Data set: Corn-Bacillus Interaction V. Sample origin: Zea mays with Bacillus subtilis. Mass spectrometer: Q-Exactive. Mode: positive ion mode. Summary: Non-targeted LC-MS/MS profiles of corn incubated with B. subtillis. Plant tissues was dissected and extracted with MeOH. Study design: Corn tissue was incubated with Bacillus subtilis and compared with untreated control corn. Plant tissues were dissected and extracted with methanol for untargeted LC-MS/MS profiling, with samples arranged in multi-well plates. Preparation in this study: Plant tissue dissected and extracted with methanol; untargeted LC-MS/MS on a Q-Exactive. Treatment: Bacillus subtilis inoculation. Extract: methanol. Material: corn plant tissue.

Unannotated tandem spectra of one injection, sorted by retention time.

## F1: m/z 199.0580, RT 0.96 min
mz & Int. \\
199.058 & 176 \\
177.956 & 125 \\
176.983 & 301 \\
158.961 & 332 \\
158.003 & 90 \\
155.975 & 124 \\
153.956 & 225 \\
146.961 & 735 \\
140.071 & 151 \\
135.945 & 328 \\
131.974 & 81 \\
128.951 & 999 \\
125.961 & 142 \\
125.003 & 189 \\
107.952 & 77 \\
106.992 & 90 \\
100.076 & 211 \\
88.968 & 186 \\

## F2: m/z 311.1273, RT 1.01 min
mz & Int. \\
311.127 & 22 \\
288.929 & 112 \\
282.064 & 16 \\
266.914 & 62 \\
260.934 & 19 \\
248.904 & 85 \\
248.880 & 18 \\
234.065 & 156 \\
230.142 & 18 \\
220.908 & 21 \\
217.060 & 67 \\
216.054 & 999 \\
210.924 & 26 \\
198.044 & 143 \\
192.912 & 32 \\
188.062 & 87 \\
114.092 & 17 \\
84.960 & 169 \\

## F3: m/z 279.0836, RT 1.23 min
mz & Int. \\
277.232 & 109 \\
274.921 & 146 \\
256.912 & 448 \\
256.887 & 123 \\
237.912 & 558 \\
231.126 & 105 \\
228.917 & 671 \\
219.060 & 434 \\
218.932 & 452 \\
200.922 & 999 \\
149.025 & 957 \\
121.029 & 216 \\
112.062 & 117 \\
102.971 & 95 \\
101.061 & 144 \\
90.977 & 168 \\
84.960 & 886 \\
80.949 & 210 \\

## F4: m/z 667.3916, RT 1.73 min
mz & Int. \\
317.215 & 180 \\
316.212 & 999 \\
309.890 & 18 \\
266.116 & 14 \\
184.172 & 16 \\
123.117 & 117 \\
103.096 & 19 \\
102.091 & 765 \\
91.985 & 13 \\

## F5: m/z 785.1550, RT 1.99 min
mz & Int. \\
486.053 & 205 \\
485.050 & 761 \\
429.060 & 447 \\
387.051 & 235 \\
312.038 & 496 \\
294.028 & 999 \\
282.028 & 407 \\
280.013 & 701 \\
272.044 & 416 \\
270.029 & 558 \\
262.002 & 412 \\
258.028 & 415 \\
254.033 & 619 \\
252.022 & 333 \\
240.018 & 470 \\
224.023 & 191 \\
185.043 & 283 \\
84.960 & 231 \\

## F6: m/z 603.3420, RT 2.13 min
mz & Int. \\
569.370 & 36 \\
568.367 & 280 \\
567.364 & 999 \\
540.249 & 25 \\
530.343 & 23 \\
485.285 & 227 \\
481.339 & 23 \\
467.024 & 23 \\
324.221 & 39 \\
217.822 & 19 \\
203.112 & 25 \\
202.107 & 452 \\
166.161 & 23 \\
145.051 & 33 \\
127.089 & 24 \\
123.118 & 95 \\
84.082 & 46 \\

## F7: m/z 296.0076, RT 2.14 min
mz & Int. \\
296.007 & 188 \\
278.000 & 58 \\
274.034 & 75 \\
256.020 & 358 \\
250.939 & 559 \\
241.004 & 57 \\
232.928 & 874 \\
222.947 & 114 \\
214.921 & 73 \\
204.934 & 241 \\
200.033 & 147 \\
186.925 & 75 \\
176.941 & 109 \\
158.930 & 99 \\
120.982 & 36 \\
102.970 & 182 \\
95.086 & 35 \\
84.960 & 999 \\

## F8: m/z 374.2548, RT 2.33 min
mz & Int. \\
374.255 & 655 \\
329.828 & 32 \\
261.903 & 29 \\
194.047 & 97 \\
184.122 & 57 \\
174.055 & 227 \\
166.052 & 150 \\
160.099 & 41 \\
159.118 & 37 \\
159.065 & 428 \\
123.118 & 124 \\
117.111 & 64 \\
116.107 & 999 \\
99.045 & 47 \\
84.082 & 34 \\
81.071 & 37 \\
76.077 & 160 \\
75.087 & 29 \\

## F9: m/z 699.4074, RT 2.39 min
mz & Int. \\
699.408 & 590 \\
485.297 & 99 \\
298.201 & 199 \\
285.188 & 107 \\
284.185 & 264 \\
228.126 & 38 \\
217.131 & 85 \\
216.123 & 798 \\
203.114 & 122 \\
202.107 & 999 \\
166.161 & 75 \\
159.065 & 136 \\
145.051 & 193 \\
123.117 & 348 \\
110.098 & 29 \\
102.092 & 94 \\
84.082 & 304 \\
81.071 & 98 \\

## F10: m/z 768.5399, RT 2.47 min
mz & Int. \\
768.539 & 664 \\
701.210 & 33 \\
601.223 & 40 \\
543.080 & 30 \\
530.332 & 33 \\
467.354 & 104 \\
385.275 & 118 \\
362.416 & 33 \\
213.120 & 35 \\
202.110 & 99 \\
184.172 & 66 \\
128.107 & 44 \\
123.118 & 39 \\
103.096 & 51 \\
102.091 & 999 \\
84.082 & 128 \\
81.070 & 33 \\

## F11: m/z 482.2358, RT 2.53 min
mz & Int. \\
482.236 & 999 \\
461.134 & 25 \\
382.328 & 19 \\
300.082 & 118 \\
299.073 & 775 \\
295.029 & 18 \\
215.210 & 22 \\
184.171 & 70 \\
181.048 & 51 \\
167.033 & 30 \\
159.067 & 35 \\
155.033 & 29 \\
129.112 & 27 \\
128.107 & 404 \\
120.009 & 16 \\
103.095 & 26 \\
102.091 & 633 \\

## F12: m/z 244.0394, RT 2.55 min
mz & Int. \\
240.911 & 18 \\
226.219 & 16 \\
221.027 & 39 \\
216.018 & 149 \\
199.011 & 70 \\
198.007 & 999 \\
197.012 & 71 \\
185.024 & 18 \\
179.997 & 214 \\
167.109 & 48 \\
149.098 & 22 \\
123.082 & 50 \\
123.045 & 15 \\
121.102 & 60 \\
105.035 & 16 \\
102.092 & 20 \\
86.097 & 67 \\
84.960 & 21 \\

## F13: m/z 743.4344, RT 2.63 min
mz & Int. \\
743.430 & 304 \\
518.312 & 38 \\
386.276 & 59 \\
385.275 & 119 \\
365.340 & 44 \\
354.350 & 37 \\
241.014 & 32 \\
216.125 & 66 \\
202.110 & 56 \\
201.140 & 33 \\
184.171 & 32 \\
128.108 & 36 \\
123.118 & 148 \\
108.965 & 28 \\
103.095 & 62 \\
102.091 & 999 \\
84.082 & 208 \\

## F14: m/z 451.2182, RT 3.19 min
mz & Int. \\
422.080 & 25 \\
406.220 & 232 \\
405.216 & 999 \\
403.357 & 32 \\
348.184 & 42 \\
347.176 & 298 \\
335.169 & 25 \\
329.174 & 27 \\
307.144 & 71 \\
290.139 & 24 \\
289.131 & 232 \\
287.119 & 29 \\
249.100 & 162 \\
191.061 & 108 \\
163.136 & 23 \\
155.072 & 35 \\
137.098 & 22 \\
133.018 & 30 \\

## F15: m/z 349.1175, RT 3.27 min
mz & Int. \\
349.116 & 214 \\
333.211 & 21 \\
331.156 & 22 \\
282.907 & 24 \\
211.132 & 18 \\
196.075 & 51 \\
177.036 & 112 \\
176.032 & 999 \\
174.094 & 154 \\
174.078 & 25 \\
165.094 & 18 \\
123.118 & 17 \\
120.082 & 16 \\
109.102 & 16 \\
107.087 & 20 \\
105.070 & 16 \\
90.977 & 150 \\
81.071 & 18 \\

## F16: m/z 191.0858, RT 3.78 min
mz & Int. \\
191.089 & 610 \\
169.976 & 95 \\
167.977 & 860 \\
167.965 & 108 \\
165.063 & 727 \\
161.061 & 97 \\
149.954 & 129 \\
146.031 & 167 \\
140.031 & 89 \\
139.982 & 732 \\
133.065 & 999 \\
131.087 & 87 \\
128.019 & 817 \\
116.966 & 499 \\
107.960 & 482 \\
105.963 & 677 \\
105.070 & 315 \\
100.025 & 75 \\

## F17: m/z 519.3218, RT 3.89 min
mz & Int. \\
519.315 & 999 \\
448.295 & 215 \\
447.292 & 733 \\
287.953 & 20 \\
268.815 & 17 \\
140.069 & 19 \\
133.102 & 19 \\
133.087 & 27 \\
133.065 & 16 \\
121.102 & 20 \\
107.086 & 22 \\
105.071 & 20 \\
89.060 & 28 \\
81.071 & 18 \\

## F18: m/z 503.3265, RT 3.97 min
mz & Int. \\
503.320 & 999 \\
457.339 & 16 \\
217.161 & 15 \\
205.161 & 13 \\
189.165 & 19 \\
187.150 & 16 \\
175.150 & 20 \\
173.134 & 15 \\
161.134 & 17 \\
145.102 & 15 \\
135.118 & 14 \\
133.102 & 20 \\
121.102 & 14 \\
119.086 & 12 \\
109.102 & 14 \\
107.086 & 13 \\
105.071 & 19 \\
95.086 & 34 \\

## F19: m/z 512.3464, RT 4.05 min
mz & Int. \\
447.350 & 61 \\
404.153 & 32 \\
189.114 & 44 \\
147.118 & 28 \\
140.069 & 30 \\
132.075 & 41 \\
131.070 & 999 \\
123.118 & 26 \\
123.081 & 42 \\
117.092 & 40 \\
115.077 & 132 \\
103.076 & 149 \\

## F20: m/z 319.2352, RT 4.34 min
mz & Int. \\
319.234 & 999 \\
303.198 & 26 \\
301.183 & 32 \\
287.167 & 29 \\
283.758 & 26 \\
202.108 & 28 \\
147.119 & 27 \\
143.096 & 29 \\
133.102 & 30 \\
123.118 & 67 \\
121.102 & 33 \\
119.087 & 33 \\
109.102 & 36 \\
99.045 & 30 \\
95.086 & 32 \\
83.050 & 23 \\
81.070 & 37 \\
80.948 & 26 \\

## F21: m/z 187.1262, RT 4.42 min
mz & Int. \\
187.128 & 510 \\
166.002 & 37 \\
165.984 & 41 \\
163.942 & 68 \\
148.088 & 116 \\
143.998 & 39 \\
142.070 & 57 \\
123.947 & 51 \\
119.976 & 133 \\
118.968 & 47 \\
117.960 & 41 \\
116.952 & 58 \\
105.936 & 41 \\
102.971 & 64 \\
88.953 & 62 \\
88.022 & 999 \\
84.960 & 239 \\
83.086 & 218 \\

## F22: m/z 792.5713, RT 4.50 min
mz & Int. \\
447.352 & 35 \\
235.157 & 82 \\
178.118 & 24 \\
177.112 & 380 \\
162.873 & 18 \\
133.086 & 220 \\
129.093 & 18 \\
117.092 & 22 \\
107.071 & 33 \\
90.064 & 39 \\
89.060 & 999 \\
87.045 & 36 \\
83.050 & 17 \\
81.072 & 16 \\

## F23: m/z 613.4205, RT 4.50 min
mz & Int. \\
579.545 & 26 \\
506.189 & 23 \\
447.350 & 30 \\
378.012 & 30 \\
355.201 & 28 \\
281.147 & 26 \\
175.135 & 30 \\
169.087 & 21 \\
140.069 & 51 \\
132.075 & 39 \\
131.070 & 999 \\
117.092 & 145 \\
115.076 & 53 \\
103.076 & 145 \\
90.977 & 24 \\
89.061 & 24 \\
75.921 & 21 \\

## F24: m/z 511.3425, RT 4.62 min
mz & Int. \\
511.343 & 999 \\
468.364 & 25 \\
467.355 & 84 \\
339.904 & 25 \\
271.180 & 23 \\
219.273 & 22 \\
140.069 & 27 \\
109.102 & 28 \\
107.086 & 27 \\
100.856 & 24 \\
95.086 & 33 \\
81.071 & 32 \\

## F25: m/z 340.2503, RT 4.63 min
mz & Int. \\
340.249 & 105 \\
323.190 & 21 \\
305.215 & 26 \\
295.084 & 89 \\
277.077 & 28 \\
268.129 & 27 \\
267.122 & 323 \\
163.114 & 95 \\
149.060 & 134 \\
137.066 & 23 \\
136.062 & 999 \\
123.118 & 21 \\
119.071 & 24 \\
107.049 & 145 \\
101.061 & 49 \\
95.086 & 64 \\
93.071 & 22 \\
81.071 & 46 \\

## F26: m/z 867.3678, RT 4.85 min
mz & Int. \\
708.213 & 15 \\
523.600 & 14 \\
496.165 & 13 \\
455.168 & 84 \\
454.170 & 302 \\
453.167 & 999 \\
438.197 & 83 \\
437.193 & 287 \\
334.073 & 15 \\
107.050 & 14 \\

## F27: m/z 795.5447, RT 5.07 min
mz & Int. \\
795.544 & 999 \\
184.076 & 6 \\

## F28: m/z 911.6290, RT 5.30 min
mz & Int. \\
911.628 & 999 \\
840.454 & 5 \\
562.556 & 5 \\
313.278 & 17 \\
209.968 & 5 \\
187.114 & 6 \\
184.076 & 20 \\
121.102 & 6 \\
117.092 & 9 \\
107.050 & 5 \\
105.071 & 6 \\
95.086 & 8 \\
89.060 & 7 \\
87.045 & 5 \\
81.070 & 7 \\

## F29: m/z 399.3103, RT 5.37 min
mz & Int. \\
343.285 & 481 \\
211.096 & 213 \\
184.097 & 307 \\
149.133 & 288 \\
135.117 & 532 \\
133.101 & 258 \\
133.066 & 203 \\
123.117 & 388 \\
121.101 & 486 \\
111.118 & 201 \\
109.101 & 762 \\
107.085 & 393 \\
97.101 & 410 \\
95.086 & 999 \\
93.070 & 334 \\
85.101 & 284 \\
83.086 & 423 \\
81.070 & 724 \\

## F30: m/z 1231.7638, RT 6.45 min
mz & Int. \\
1231.752 & 151 \\
1199.764 & 290 \\
1198.764 & 340 \\
1158.704 & 116 \\
1157.697 & 169 \\
994.617 & 140 \\
937.577 & 115 \\
733.438 & 113 \\
703.417 & 178 \\
631.398 & 143 \\
427.248 & 120 \\
413.229 & 136 \\
369.204 & 291 \\
301.177 & 185 \\
260.173 & 154 \\
259.169 & 184 \\
220.178 & 145 \\
219.174 & 999 \\

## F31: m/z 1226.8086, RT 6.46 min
mz & Int. \\
447.347 & 11 \\
260.172 & 159 \\
259.169 & 999 \\
220.178 & 13 \\
219.174 & 99 \\
219.102 & 18 \\
217.159 & 27 \\
204.110 & 23 \\
203.107 & 178 \\
188.083 & 28 \\
163.112 & 18 \\
161.096 & 18 \\

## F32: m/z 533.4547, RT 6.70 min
mz & Int. \\
533.454 & 999 \\
105.001 & 5 \\
